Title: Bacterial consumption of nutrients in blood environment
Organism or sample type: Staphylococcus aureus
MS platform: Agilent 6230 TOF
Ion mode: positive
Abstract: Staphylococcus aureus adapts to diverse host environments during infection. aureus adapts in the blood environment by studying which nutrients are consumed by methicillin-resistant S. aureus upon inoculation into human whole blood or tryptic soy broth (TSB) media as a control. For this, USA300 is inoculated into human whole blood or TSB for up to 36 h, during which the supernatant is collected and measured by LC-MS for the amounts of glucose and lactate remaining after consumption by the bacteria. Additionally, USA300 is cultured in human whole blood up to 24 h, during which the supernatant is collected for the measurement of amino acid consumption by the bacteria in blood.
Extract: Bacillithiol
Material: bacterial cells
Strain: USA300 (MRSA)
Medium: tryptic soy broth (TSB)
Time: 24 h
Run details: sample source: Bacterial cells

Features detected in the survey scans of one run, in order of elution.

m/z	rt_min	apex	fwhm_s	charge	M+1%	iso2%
316.231	5.25	6.9e3	62	-	-	-
769.305	5.25	5.9e3	15	-	-	-
247.133	5.26	4.9e4	5	-	-	-
453.230	5.26	4.6e4	9	1	22	-
183.189	5.26	1.9e4	7	-	-	-
97.015	5.26	1.4e4	12	-	-	-
330.067	5.26	6.9e3	4	-	-	-
246.248	5.28	1.6e4	8	-	-	-
447.173	5.28	1.6e4	36	-	-	-
388.997	5.28	1.1e4	7	-	-	-
503.261	5.28	8.5e3	4	-	-	-
367.014	5.28	6.2e3	6	-	-	-
408.315	5.28	5.9e3	9	-	-	-
490.223	5.30	1.9e4	74	1	25	-
226.148	5.30	1.6e4	8	-	-	-
488.212	5.30	1.4e4	7	-	-	-
212.135	5.30	1.3e4	12	-	-	-
496.117	5.30	1.1e4	5	-	-	-
565.374	5.30	9.8e3	13	-	-	-
331.039	5.30	9.7e3	8	-	-	-
210.056	5.30	8.7e3	6	-	-	-
665.430	5.30	7.0e3	13	-	-	-
565.250	5.30	6.4e3	5	-	-	-
302.125	5.30	6.3e3	8	-	-	-
348.165	5.31	3.4e4	6	-	-	-
168.103	5.31	2.3e4	83	-	-	-
514.224	5.31	1.2e4	7	-	-	-
502.302	5.31	8.4e3	9	-	-	-
227.143	5.31	7.6e3	7	-	-	-
451.309	5.31	7.6e3	154	-	-	-
219.196	5.31	7.5e3	7	-	-	-
387.318	5.31	6.9e3	5	-	-	-
540.325	5.31	5.8e3	11	-	-	-
309.056	5.33	5.2e4	10	-	-	-
218.196	5.33	4.6e4	7	-	-	-
481.272	5.33	3.5e4	6	-	-	-
189.142	5.33	2.1e4	8	-	-	-
639.077	5.33	1.4e4	7	-	-	-
306.119	5.33	9.0e3	6	-	-	-
1045.572	5.33	6.9e3	5	-	-	-
859.187	5.35	3.5e4	5	-	-	-
595.114	5.35	2.9e4	7	1	28	-
182.194	5.35	2.3e4	7	-	-	-
881.169	5.35	2.3e4	5	-	-	-
482.278	5.35	1.9e4	10	-	-	-
617.096	5.35	1.8e4	7	-	-	-
903.151	5.35	1.3e4	5	-	-	-
157.172	5.35	1.2e4	11	-	-	-
323.141	5.35	1.1e4	6	-	-	-
503.193	5.35	9.5e3	4	-	-	-
595.379	5.35	9.0e3	9	-	-	-
925.130	5.35	8.5e3	5	-	-	-
483.275	5.35	7.9e3	5	-	-	-
493.023	5.36	3.1e4	7	-	-	-
195.118	5.36	2.9e4	16	-	-	-
393.204	5.36	1.2e4	4	-	-	-
397.226	5.36	9.0e3	122	-	-	-
116.111	5.36	8.2e3	7	-	-	-
264.247	5.36	8.0e3	4	-	-	-
408.306	5.36	6.7e3	7	-	-	-
679.441	5.36	6.1e3	14	-	-	-
279.220	5.36	5.9e3	8	-	-	-
260.169	5.36	5.9e3	15	-	-	-
219.117	5.38	3.6e4	5	-	-	-
261.132	5.38	3.5e4	6	-	-	-
442.094	5.38	2.8e4	5	-	-	-
464.075	5.38	2.5e4	5	-	-	-
218.109	5.38	2.5e4	7	-	-	-
486.057	5.38	2.1e4	5	-	-	-
478.296	5.38	1.7e4	7	1	46	-
792.606	5.38	1.2e4	5	-	-	-
165.058	5.38	1.2e4	4	-	-	-
184.093	5.38	1.2e4	6	-	-	-
588.456	5.38	1.0e4	5	-	-	-
260.263	5.38	9.1e3	6	-	-	-
57.070	5.38	9.0e3	17	-	-	-
496.309	5.38	9.0e3	5	-	-	-
508.039	5.38	8.1e3	5	-	-	-
245.191	5.38	7.9e3	7	-	-	-
252.198	5.38	7.9e3	5	-	-	-
540.334	5.38	6.4e3	5	-	-	-
239.230	5.38	6.2e3	12	-	-	-
211.113	5.40	3.8e4	6	-	-	-
226.221	5.40	2.5e4	6	-	-	-
362.260	5.40	1.6e4	7	-	-	-
418.257	5.40	1.0e4	4	-	-	-
300.211	5.40	7.4e3	42	-	-	-
520.339	5.40	7.4e3	39	-	-	-
466.326	5.40	6.5e3	6	-	-	-
337.148	5.40	6.2e3	7	-	-	-
334.246	5.41	1.9e4	4	-	-	-
162.148	5.41	1.2e4	9	-	-	-
184.173	5.41	1.1e4	11	-	-	-
521.265	5.41	7.8e3	8	-	-	-
235.145	5.41	7.2e3	6	-	-	-
388.254	5.41	6.4e3	14	-	-	-
546.407	5.41	6.4e3	7	-	-	-
480.238	5.43	3.6e4	10	1	35	-
794.550	5.43	3.6e4	6	1	59	-
492.268	5.43	3.4e4	7	1	30	-
590.404	5.43	3.4e4	6	1	45	-
231.175	5.43	3.1e4	6	-	-	-
532.017	5.43	3.0e4	7	-	-	-
219.041	5.43	2.7e4	9	-	-	-
598.328	5.43	2.6e4	8	1	37	-
170.157	5.43	2.4e4	9	-	-	-
498.251	5.43	2.3e4	10	1	38	-
553.999	5.43	2.2e4	6	-	-	-
665.053	5.43	1.9e4	5	-	-	-
646.510	5.43	1.8e4	5	-	-	-
537.541	5.43	1.8e4	11	1	33	-
327.215	5.43	1.7e4	6	-	-	-
218.215	5.43	1.7e4	5	-	-	-
236.056	5.43	1.6e4	9	-	-	-
220.158	5.43	1.6e4	5	-	-	-
709.016	5.43	1.6e4	6	-	-	-
349.143	5.43	1.4e4	7	-	-	-
398.216	5.43	1.4e4	5	-	-	-
515.448	5.43	1.4e4	5	-	-	-
365.177	5.43	1.3e4	4	-	-	-
576.556	5.43	1.3e4	4	-	-	-
544.318	5.43	1.2e4	7	-	-	-
399.246	5.43	1.2e4	8	-	-	-
620.306	5.43	9.4e3	4	-	-	-
670.352	5.43	9.3e3	5	-	-	-
232.180	5.43	9.1e3	11	-	-	-
384.353	5.43	8.9e3	9	-	-	-
298.149	5.43	8.5e3	5	-	-	-
171.114	5.43	7.7e3	5	-	-	-
745.344	5.43	7.7e3	10	-	-	-
774.537	5.43	7.6e3	8	-	-	-
868.624	5.43	7.4e3	5	-	-	-
753.552	5.43	6.4e3	4	-	-	-
730.998	5.43	6.3e3	4	-	-	-
371.221	5.43	6.2e3	5	-	-	-
835.570	5.43	6.0e3	5	-	-	-
510.036	5.45	5.2e4	6	1	14	-
156.029	5.45	5.1e4	5	-	-	-
341.231	5.45	2.2e4	7	1	35	-
269.110	5.45	1.3e4	19	-	-	-
322.190	5.45	1.2e4	18	-	-	-
565.567	5.45	1.2e4	6	-	-	-
197.058	5.45	1.2e4	4	-	-	-
488.055	5.45	9.4e3	4	-	-	-
200.108	5.45	9.0e3	4	-	-	-
311.054	5.45	8.8e3	5	-	-	-
462.222	5.45	8.0e3	12	-	-	-
687.035	5.45	7.8e3	4	-	-	-
490.240	5.45	7.8e3	6	-	-	-
221.137	5.45	7.6e3	5	-	-	-
116.036	5.46	4.0e4	7	-	-	-
176.081	5.46	3.4e4	4	-	-	-
245.101	5.46	2.9e4	7	-	-	-
204.093	5.46	2.2e4	6	-	-	-
104.054	5.46	2.1e4	6	-	-	-
131.963	5.46	1.8e4	5	-	-	-
133.032	5.46	1.6e4	6	-	-	-
316.125	5.46	1.4e4	7	-	-	-
870.572	5.46	1.2e4	8	-	-	-
402.219	5.46	1.1e4	8	-	-	-
70.029	5.46	8.9e3	5	-	-	-
419.045	5.46	7.3e3	8	-	-	-
208.106	5.48	4.9e4	8	-	-	-
358.987	5.48	4.0e4	11	1	17	70
303.088	5.48	3.6e4	6	-	-	-
471.112	5.48	3.6e4	11	1	26	69
244.232	5.48	2.5e4	10	-	-	-
217.121	5.48	2.0e4	4	-	-	-
332.140	5.48	1.6e4	6	-	-	-
456.077	5.48	8.4e3	8	-	-	-
285.127	5.48	7.6e3	5	-	-	-
400.014	5.48	6.6e3	5	-	-	-
363.219	5.48	6.4e3	5	-	-	-
243.140	5.50	5.1e4	8	-	-	-
524.051	5.50	2.3e4	5	-	-	-
166.098	5.50	1.6e4	6	-	-	-
546.033	5.50	1.5e4	5	-	-	-
296.142	5.50	1.5e4	4	-	-	-
242.124	5.50	7.0e3	5	-	-	-
347.051	5.51	4.0e4	5	-	-	-
194.120	5.51	3.9e4	24	-	-	-
369.033	5.51	2.5e4	5	-	-	-
246.096	5.51	2.1e4	7	-	-	-
299.131	5.51	1.8e4	7	-	-	-
69.069	5.51	1.2e4	6	-	-	-
568.014	5.51	9.2e3	4	-	-	-
394.243	5.51	7.9e3	12	-	-	-
73.075	5.51	7.5e3	9	-	-	-
355.232	5.51	7.5e3	15	-	-	-
424.352	5.51	6.5e3	7	-	-	-
565.354	5.51	5.9e3	7	-	-	-
132.002	5.51	5.8e3	7	-	-	-
230.114	5.53	5.3e4	6	-	-	-
353.128	5.53	5.1e4	31	1	21	23
231.120	5.53	4.2e4	7	-	-	-
144.176	5.53	3.3e4	6	-	-	-
196.105	5.53	2.9e4	5	-	-	-
409.191	5.53	2.7e4	30	-	-	-
538.067	5.53	2.5e4	5	-	-	-
215.116	5.53	1.9e4	4	-	-	-
